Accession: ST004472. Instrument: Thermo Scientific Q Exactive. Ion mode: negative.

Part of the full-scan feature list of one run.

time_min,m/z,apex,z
3.03,632.300,9.1e5,1
3.03,604.322,9.1e5,1
3.05,119.017,1.4e6,1
3.30,71.013,1.9e6,-
3.33,406.167,4.1e7,1
3.33,224.067,9.9e5,1
3.35,94.925,1.2e6,-
3.36,92.928,1.8e6,-
3.36,141.017,1.6e6,-
3.39,85.999,1.7e6,1
3.96,158.061,4.9e6,-
4.05,78.919,1.5e6,-
4.07,80.916,1.8e6,-
4.09,293.176,1.4e6,1
4.17,157.123,1.1e6,-
4.21,248.997,3.4e6,1
4.24,101.024,1.0e6,-
4.26,555.272,9.5e5,1
4.29,241.073,2.1e6,1
4.31,87.008,2.0e6,1
4.31,70.946,1.5e6,-
4.32,514.283,1.3e6,1
4.32,95.025,1.2e6,1
4.32,72.943,1.1e6,-
4.37,405.898,1.0e6,1
4.38,70.946,1.1e6,-
4.39,378.132,1.1e6,1
4.40,405.905,1.5e6,-
4.40,406.421,9.7e5,1
4.41,406.167,1.9e8,1
4.41,850.320,9.7e5,1
4.41,442.143,3.7e6,1
4.42,849.317,1.8e6,-
4.42,366.161,1.4e6,-
4.48,70.946,1.3e6,-
4.51,406.429,9.3e5,1
4.52,70.946,1.5e6,-
4.52,72.943,1.1e6,-
4.76,254.981,1.5e6,-
6.55,150.056,1.6e6,-
6.57,204.043,1.4e6,-
6.65,168.066,5.4e6,-
7.01,293.176,3.1e6,-
7.02,329.152,1.1e6,1
7.17,287.611,1.2e6,2
7.17,295.609,9.6e5,2
7.18,219.037,2.2e6,-
7.19,512.268,3.2e6,1
7.19,500.278,3.2e6,1
7.19,524.278,2.0e6,1
7.19,554.345,1.2e6,1
7.19,602.344,1.1e6,1
7.20,514.283,1.8e7,1
7.20,530.301,1.4e7,1
7.20,578.301,1.4e7,1
7.20,558.333,6.5e6,1
7.20,554.301,6.2e6,1
7.20,602.301,3.3e6,1
7.20,556.317,1.7e6,1
7.20,452.278,1.5e6,1
7.20,480.309,1.2e6,1
7.21,619.288,3.1e6,1
7.23,87.009,1.1e6,-
7.67,279.039,2.0e6,-
7.73,462.989,1.6e6,-
7.74,354.986,1.8e6,-
7.79,356.983,2.1e6,-
7.79,330.481,1.8e6,-
7.79,464.986,1.0e6,-
7.79,302.066,7.3e6,1
7.81,357.981,1.1e6,-
7.81,301.982,2.3e6,-
7.81,409.986,1.3e6,-
7.84,355.984,1.9e6,-
7.84,299.985,1.0e6,-
7.84,250.976,1.3e6,-
7.85,144.970,3.6e6,-
7.85,199.970,9.9e5,-
7.85,246.982,1.2e6,-
7.87,87.972,6.9e6,-
7.87,197.973,4.4e6,-
7.87,328.484,1.9e6,-
7.87,74.940,1.2e6,-
7.87,303.979,1.9e6,-
7.88,106.923,1.3e6,-
7.88,331.480,1.1e6,-
7.89,193.979,6.8e6,-
7.90,140.976,1.1e7,-
7.90,142.973,1.1e7,-
7.90,195.976,9.1e6,-
7.90,70.946,8.0e6,-
7.90,72.943,6.1e6,-
7.90,89.969,5.0e6,-
7.90,329.483,2.3e6,-
7.90,123.949,2.2e6,-
7.90,125.946,2.2e6,-
7.90,248.979,2.1e6,-
7.90,108.920,1.4e6,-
7.90,327.486,9.9e5,-
7.90,407.989,9.3e5,-
8.00,101.024,2.4e6,1
8.00,124.991,1.9e6,-
8.02,216.981,1.1e6,1
8.04,92.928,1.6e6,-
8.04,144.012,2.5e6,1
8.04,100.022,2.5e6,-
8.04,94.925,1.1e6,-
8.07,132.012,1.8e6,1
8.09,139.984,9.2e5,-
8.10,157.036,1.9e6,1
8.13,129.019,1.5e6,-
8.13,261.054,1.2e6,-
8.13,122.975,1.1e6,-
8.13,155.911,1.0e6,1
8.15,160.842,4.8e6,1
8.15,197.807,3.5e6,-
8.15,195.810,2.8e6,-
8.15,199.805,1.6e6,-
8.15,164.836,1.5e6,1
8.16,134.047,1.2e6,-
8.16,182.930,5.3e6,1
8.17,226.996,2.8e6,1
8.20,134.894,1.2e6,-
8.22,209.949,1.1e7,1
8.28,249.097,9.6e5,1
8.53,89.024,1.7e7,1
8.54,92.034,1.9e6,-
8.55,103.040,1.6e7,-
8.65,189.040,1.3e7,-
8.67,190.043,1.0e6,-
8.69,151.026,1.1e6,1
8.83,254.080,9.4e6,1
8.85,218.103,9.4e7,1
8.85,437.213,9.2e6,1
8.85,146.082,1.1e6,1
8.86,281.098,1.2e7,1
8.97,204.085,1.6e6,-
8.99,203.082,1.3e7,-
9.01,119.035,9.7e5,-
9.03,164.071,8.2e7,1
9.05,147.045,3.3e6,-
9.06,164.139,1.1e6,1
9.06,164.005,9.5e5,-
9.08,164.004,1.0e6,-
9.08,130.039,1.0e6,-
9.11,130.039,1.1e6,-
9.13,130.040,1.0e6,-
9.16,160.061,4.6e6,1
9.18,137.035,9.2e5,1
9.22,130.134,1.7e6,1
9.22,146.966,3.5e6,-
9.25,116.035,1.6e6,-
9.26,130.040,1.7e6,-
9.28,130.134,1.8e6,1
9.29,119.017,2.2e6,-
9.29,201.025,2.6e6,-
9.29,268.122,1.7e6,1
9.29,126.905,1.4e6,-
9.29,349.080,1.1e6,1
9.30,582.198,1.5e6,1
9.30,179.038,1.3e6,-
9.30,588.218,9.2e5,-
9.30,130.039,2.2e6,-
9.37,146.045,3.7e6,1
9.37,75.008,1.7e6,1
9.38,128.035,9.7e6,1
9.38,187.072,2.7e6,1
9.38,231.098,2.5e6,-
9.39,237.091,1.8e7,1
9.39,337.044,7.4e6,1
9.39,360.071,2.4e6,1
9.39,305.044,1.9e6,1
9.39,216.098,1.8e6,1
9.41,130.135,2.0e6,-
9.41,130.038,2.5e6,-
9.45,116.928,1.0e6,-
9.46,134.894,4.8e6,-
9.46,136.891,1.6e6,1
9.48,94.980,1.4e6,-
9.51,226.996,1.2e6,-
9.53,130.039,4.2e6,-
9.53,146.966,3.5e6,-
9.58,131.084,1.1e6,1
9.58,283.163,1.0e6,1
9.58,130.087,3.1e8,1
9.58,226.075,1.5e6,-
9.62,212.090,2.2e6,-
9.64,130.134,4.4e6,-
9.65,130.039,3.9e6,-
9.66,293.175,1.3e6,-
9.77,130.133,2.6e6,1
9.78,130.135,2.6e6,1
9.82,130.040,2.5e6,-
9.83,130.038,1.9e6,-
9.86,130.134,2.2e6,-
9.90,130.040,2.2e6,-
9.90,209.949,1.9e6,1
9.93,130.040,2.0e6,-
9.96,130.039,2.1e6,1
10.01,271.004,1.2e6,-
